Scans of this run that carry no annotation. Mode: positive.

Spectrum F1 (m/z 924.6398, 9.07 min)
• 198.9527 <105>
• 311.2965 <71>
• 558.9550 <56>
• 922.0003 <130>
• 924.6288 <999>

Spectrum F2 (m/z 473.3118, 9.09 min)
• 82.0696 <112>
• 177.1148 <233>
• 184.8880 <197>
• 304.9810 <112>
• 311.2907 <770>
• 473.3072 <999>

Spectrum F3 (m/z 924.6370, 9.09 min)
• 371.8737 <10>
• 639.3657 <13>
• 820.0972 <11>
• 922.0270 <29>
• 924.6298 <999>

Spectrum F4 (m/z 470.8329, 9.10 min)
• 80.9514 <238>
• 138.9093 <155>
• 141.1655 <215>
• 252.8757 <163>
• 305.0885 <189>
• 311.2943 <999>
• 312.2932 <303>
• 370.9930 <155>

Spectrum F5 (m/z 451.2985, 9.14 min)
• 158.9585 <517>
• 449.2762 <663>
• 451.3041 <999>

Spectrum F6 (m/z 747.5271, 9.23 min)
• 311.2969 <6>
• 747.5222 <999>

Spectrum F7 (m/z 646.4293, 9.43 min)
• 105.0684 <52>
• 112.0532 <61>
• 144.0734 <86>
• 148.1117 <66>
• 216.1045 <64>
• 221.1123 <58>
• 234.1504 <275>
• 241.1144 <78>
• 262.1408 <147>
• 262.1671 <61>
• 280.1531 <105>
• 290.1629 <71>
• 362.1617 <70>
• 414.2784 <59>
• 474.2827 <112>
• 534.2983 <109>
• 586.4176 <153>
• 587.4032 <98>
• 646.4294 <999>

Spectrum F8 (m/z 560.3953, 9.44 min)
• 151.0853 <64>
• 177.0865 <317>
• 201.0444 <54>
• 208.1405 <76>
• 221.1149 <78>
• 235.1338 <56>
• 236.1238 <188>
• 237.1469 <60>
• 276.1216 <124>
• 277.1936 <55>
• 318.1373 <55>
• 336.1421 <171>
• 386.2301 <97>
• 388.2520 <66>
• 448.2681 <427>
• 449.2648 <167>
• 450.2667 <73>
• 560.3909 <999>

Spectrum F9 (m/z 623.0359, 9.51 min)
• 289.9415 <81>
• 290.9272 <41>
• 291.9404 <45>
• 329.9587 <36>
• 331.9529 <94>
• 333.9470 <38>
• 351.9610 <59>
• 353.9541 <62>
• 373.9610 <47>
• 393.9689 <187>
• 413.9769 <144>
• 415.9715 <97>
• 455.9871 <157>
• 457.9856 <53>
• 475.9937 <209>
• 477.9901 <409>
• 478.9828 <70>
• 540.0060 <999>
• 541.0105 <111>
• 558.0167 <289>
• 623.0314 <938>

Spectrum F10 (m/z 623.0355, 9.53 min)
• 269.9367 <44>
• 289.9429 <81>
• 311.9484 <39>
• 331.9530 <89>
• 351.9578 <77>
• 371.9654 <41>
• 393.9703 <189>
• 413.9762 <84>
• 415.9717 <119>
• 455.9873 <179>
• 457.9832 <44>
• 475.9930 <156>
• 477.9919 <327>
• 478.9898 <66>
• 540.0067 <913>
• 541.0103 <108>
• 558.0156 <325>
• 559.0241 <40>
• 623.0302 <999>

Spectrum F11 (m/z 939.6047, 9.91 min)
• 300.9025 <61>
• 473.2340 <62>
• 939.6053 <999>

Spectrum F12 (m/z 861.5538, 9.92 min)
• 163.1109 <63>
• 378.1913 <53>
• 415.1718 <999>
• 416.1746 <105>
• 471.2390 <493>
• 472.2380 <123>
• 527.2982 <454>
• 528.3051 <230>
• 529.3281 <68>
• 563.2330 <73>
• 581.2375 <283>
• 582.2517 <85>
• 619.2878 <80>
• 637.3194 <82>
• 675.3530 <95>

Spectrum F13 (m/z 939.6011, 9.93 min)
• 751.4211 <72>
• 939.5945 <999>

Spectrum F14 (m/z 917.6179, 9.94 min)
• 259.1664 <56>
• 415.1725 <581>
• 416.1778 <142>
• 417.1749 <76>
• 441.2203 <65>
• 471.2383 <999>
• 472.2425 <203>
• 527.2979 <596>
• 528.3026 <359>
• 563.2311 <239>
• 581.2359 <357>
• 582.2393 <113>
• 583.2432 <63>
• 583.3635 <151>
• 619.2874 <127>
• 620.2810 <116>
• 620.3215 <82>
• 637.3036 <325>
• 638.3074 <130>
• 675.3458 <78>
• 677.3594 <55>
• 693.3652 <91>
• 731.4260 <110>
• 732.4145 <158>
• 733.4212 <90>

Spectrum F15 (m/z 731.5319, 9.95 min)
• 195.0049 <98>
• 196.8665 <50>
• 292.0041 <45>
• 545.3248 <62>
• 731.5253 <999>

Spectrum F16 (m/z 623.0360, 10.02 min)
• 289.9447 <71>
• 331.9525 <82>
• 351.9599 <79>
• 353.9572 <49>
• 393.9714 <217>
• 395.9641 <38>
• 413.9786 <171>
• 415.9742 <124>
• 455.9883 <233>
• 457.9843 <66>
• 475.9914 <166>
• 477.9894 <384>
• 478.9851 <56>
• 540.0074 <999>
• 541.0103 <107>
• 558.0181 <307>
• 623.0320 <974>

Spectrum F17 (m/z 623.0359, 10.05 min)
• 287.9469 <38>
• 289.9426 <50>
• 290.9301 <43>
• 331.9538 <104>
• 333.9500 <35>
• 351.9599 <77>
• 353.9584 <37>
• 393.9711 <199>
• 395.9660 <37>
• 413.9762 <105>
• 415.9732 <148>
• 455.9864 <207>
• 457.9836 <66>
• 475.9937 <181>
• 477.9890 <375>
• 478.9871 <46>
• 540.0062 <901>
• 541.0070 <109>
• 558.0167 <356>
• 559.0176 <40>
• 623.0323 <999>

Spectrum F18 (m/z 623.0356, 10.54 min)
• 289.9438 <53>
• 331.9521 <97>
• 351.9620 <61>
• 353.9539 <54>
• 373.9644 <43>
• 393.9709 <207>
• 395.9666 <48>
• 413.9767 <143>
• 415.9726 <143>
• 455.9873 <152>
• 457.9835 <78>
• 475.9937 <203>
• 477.9886 <368>
• 478.9882 <49>
• 540.0059 <976>
• 541.0072 <129>
• 558.0178 <273>
• 623.0317 <999>

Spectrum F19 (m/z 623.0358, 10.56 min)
• 125.9914 <36>
• 287.9469 <36>
• 289.9435 <65>
• 290.9293 <43>
• 291.9370 <45>
• 331.9543 <86>
• 333.9510 <38>
• 351.9603 <99>
• 353.9577 <41>
• 393.9724 <195>
• 395.9681 <42>
• 413.9748 <141>
• 415.9737 <126>
• 455.9880 <171>
• 475.9939 <220>
• 477.9916 <402>
• 478.9890 <46>
• 540.0057 <999>
• 541.0077 <138>
• 558.0165 <319>
• 623.0329 <988>

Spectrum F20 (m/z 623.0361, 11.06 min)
• 125.9917 <39>
• 289.9452 <66>
• 290.9250 <39>
• 329.9585 <40>
• 331.9537 <122>
• 333.9516 <39>
• 351.9582 <99>
• 352.9472 <40>
• 353.9571 <71>
• 373.9618 <43>
• 393.9688 <175>
• 395.9646 <49>
• 413.9769 <166>
• 415.9698 <112>
• 455.9878 <201>
• 457.9844 <78>
• 475.9929 <165>
• 477.9897 <381>
• 540.0053 <999>
• 541.0101 <123>
• 558.0170 <319>
• 559.0202 <53>
• 623.0322 <975>

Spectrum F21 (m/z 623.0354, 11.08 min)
• 287.9464 <37>
• 289.9405 <53>
• 331.9546 <107>
• 333.9460 <46>
• 351.9589 <68>
• 353.9547 <41>
• 393.9703 <214>
• 395.9695 <38>
• 413.9795 <130>
• 415.9731 <99>
• 455.9877 <160>
• 457.9837 <75>
• 475.9926 <188>
• 477.9876 <368>
• 540.0059 <929>
• 541.0110 <107>
• 558.0157 <307>
• 623.0302 <999>

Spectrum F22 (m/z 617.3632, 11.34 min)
• 219.1751 <999>
• 259.1642 <137>
• 317.1111 <157>
• 336.1243 <401>
• 337.1140 <130>
• 338.1188 <598>
• 341.0736 <150>
• 351.1253 <225>
• 354.1326 <390>
• 355.1323 <128>
• 445.0258 <128>
• 540.0073 <207>
• 573.0046 <128>
• 615.5710 <381>

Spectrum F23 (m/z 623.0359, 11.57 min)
• 168.0014 <37>
• 204.9752 <48>
• 245.9335 <70>
• 248.9118 <38>
• 248.9806 <41>
• 274.9324 <44>
• 289.9403 <119>
• 290.9263 <47>
• 291.9353 <73>
• 306.9395 <40>
• 309.9551 <36>
• 329.9553 <89>
• 330.0201 <36>
• 331.9557 <123>
• 351.9660 <83>
• 352.9675 <49>
• 371.9695 <35>
• 373.9638 <54>
• 391.9685 <53>
• 393.9702 <206>
• 395.9671 <62>
• 411.9760 <33>
• 413.9798 <244>
• 415.9734 <181>
• 435.9707 <57>
• 455.9861 <166>
• 457.9817 <76>
• 475.9941 <249>
• 477.9872 <346>
• 478.9875 <66>
• 494.0063 <38>
• 539.9359 <42>
• 540.0044 <999>
• 541.0099 <134>
• 558.0151 <321>
• 623.0324 <985>

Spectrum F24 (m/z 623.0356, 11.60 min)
• 125.9935 <36>
• 269.9374 <72>
• 287.9499 <40>
• 289.9461 <62>
• 290.0089 <34>
• 290.9360 <41>
• 291.9404 <49>
• 292.9232 <33>
• 306.9485 <38>
• 310.0088 <32>
• 311.9483 <52>
• 329.9613 <45>
• 331.9535 <102>
• 333.9526 <53>
• 336.9411 <44>
• 351.9607 <132>
• 352.9377 <35>
• 353.9521 <31>
• 353.9772 <33>
• 393.9681 <261>
• 395.9648 <50>
• 411.9744 <37>
• 413.9740 <143>
• 414.9766 <39>
• 415.9710 <139>
• 435.9835 <41>
• 455.9861 <307>
• 457.9842 <81>
• 475.9966 <207>
• 477.9893 <361>
• 478.9759 <115>
• 540.0047 <999>
• 541.0015 <121>
• 558.0180 <338>
• 559.0060 <36>
• 623.0297 <898>

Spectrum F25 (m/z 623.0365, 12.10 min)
• 497.0197 <162>
• 540.0128 <999>

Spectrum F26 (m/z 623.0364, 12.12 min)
• 149.9430 <167>
• 216.9138 <138>
• 226.9456 <330>
• 294.9432 <148>
• 370.9562 <150>
• 393.9600 <254>
• 415.9845 <145>
• 475.9917 <177>
• 478.0044 <150>
• 518.0087 <153>
• 540.0070 <567>
• 558.0128 <160>
• 621.3945 <162>
• 623.0290 <999>

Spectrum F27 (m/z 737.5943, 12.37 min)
• 90.9809 <52>
• 176.0607 <46>
• 192.9480 <67>
• 226.9517 <198>
• 233.0795 <60>
• 737.5865 <999>

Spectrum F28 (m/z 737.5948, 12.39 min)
• 120.9864 <38>
• 226.9574 <39>
• 357.1384 <40>
• 654.9683 <45>
• 737.5894 <999>

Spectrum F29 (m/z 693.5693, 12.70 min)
• 90.9748 <999>
• 104.9949 <791>
• 216.9210 <739>
• 226.9542 <804>
• 354.1699 <830>
• 690.4666 <869>

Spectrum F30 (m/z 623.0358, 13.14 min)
• 80.9472 <82>
• 107.9706 <100>
• 125.9917 <83>
• 158.9626 <145>
• 174.0519 <105>
• 184.8935 <202>
• 188.0090 <89>
• 206.9725 <134>
• 218.9145 <113>
• 226.9561 <237>
• 229.0007 <178>
• 287.9456 <133>
• 312.8298 <80>
• 326.9624 <90>
• 331.9540 <248>
• 352.0247 <115>
• 352.9419 <86>
• 393.9686 <217>
• 396.9577 <155>
• 414.9474 <98>
• 415.9710 <242>
• 416.9741 <109>
• 455.9842 <365>
• 475.9988 <195>
• 476.9922 <140>
• 477.9934 <259>
• 478.9757 <91>
• 540.0038 <999>
• 541.0063 <127>
• 542.0172 <90>
• 558.0167 <394>

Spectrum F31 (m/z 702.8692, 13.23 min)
• 90.9785 <14>
• 158.9646 <159>
• 226.9513 <999>
• 227.9513 <46>
• 294.9444 <65>
• 362.9260 <167>
• 430.9145 <88>

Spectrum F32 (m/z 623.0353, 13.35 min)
• 287.9470 <44>
• 289.9476 <73>
• 291.9402 <44>
• 309.9477 <72>
• 329.9580 <49>
• 331.9587 <62>
• 349.9670 <50>
• 351.9538 <79>
• 352.9436 <38>
• 353.9585 <56>
• 393.9717 <184>
• 395.9647 <53>
• 413.9791 <89>
• 415.9720 <121>
• 455.9868 <141>
• 457.9759 <34>
• 475.9890 <156>
• 477.9889 <302>
• 479.0029 <57>
• 520.0035 <47>
• 540.0063 <794>
• 541.0149 <88>
• 558.0140 <192>
• 559.0073 <34>
• 623.0307 <999>

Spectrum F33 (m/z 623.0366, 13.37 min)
• 206.9701 <39>
• 289.9405 <36>
• 331.9548 <68>
• 351.9611 <49>
• 353.9564 <46>
• 393.9732 <139>
• 395.9755 <37>
• 413.9739 <50>
• 415.9685 <136>
• 455.9810 <129>
• 457.9833 <51>
• 475.9937 <141>
• 477.9878 <290>
• 540.0056 <806>
• 541.0105 <89>
• 558.0165 <198>
• 623.0319 <999>

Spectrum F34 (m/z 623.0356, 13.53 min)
• 274.9330 <37>
• 289.9452 <80>
• 291.9407 <44>
• 331.9552 <125>
• 351.9638 <73>
• 353.9549 <39>
• 373.9651 <41>
• 393.9722 <193>
• 395.9703 <37>
• 413.9787 <118>
• 415.9736 <144>
• 455.9898 <163>
• 457.9860 <67>
• 475.9957 <229>
• 477.9894 <396>
• 540.0074 <935>
• 541.0112 <122>
• 558.0171 <308>
• 559.0159 <39>
• 623.0348 <999>

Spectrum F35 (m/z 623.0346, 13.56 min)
• 269.9373 <44>
• 289.9425 <47>
• 291.9376 <44>
• 331.9535 <68>
• 351.9585 <84>
• 393.9693 <217>
• 395.9680 <50>
• 413.9773 <119>
• 415.9722 <120>
• 455.9892 <164>
• 457.9832 <51>
• 475.9936 <174>
• 477.9898 <363>
• 478.9840 <37>
• 540.0065 <912>
• 541.0092 <122>
• 558.0171 <290>
• 623.0313 <999>

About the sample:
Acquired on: maXis
This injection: time: 1 h; treatment: Chenodeoxycholic acid; setting: bioreactor
Data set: Bile Acid Bioreactor Samples
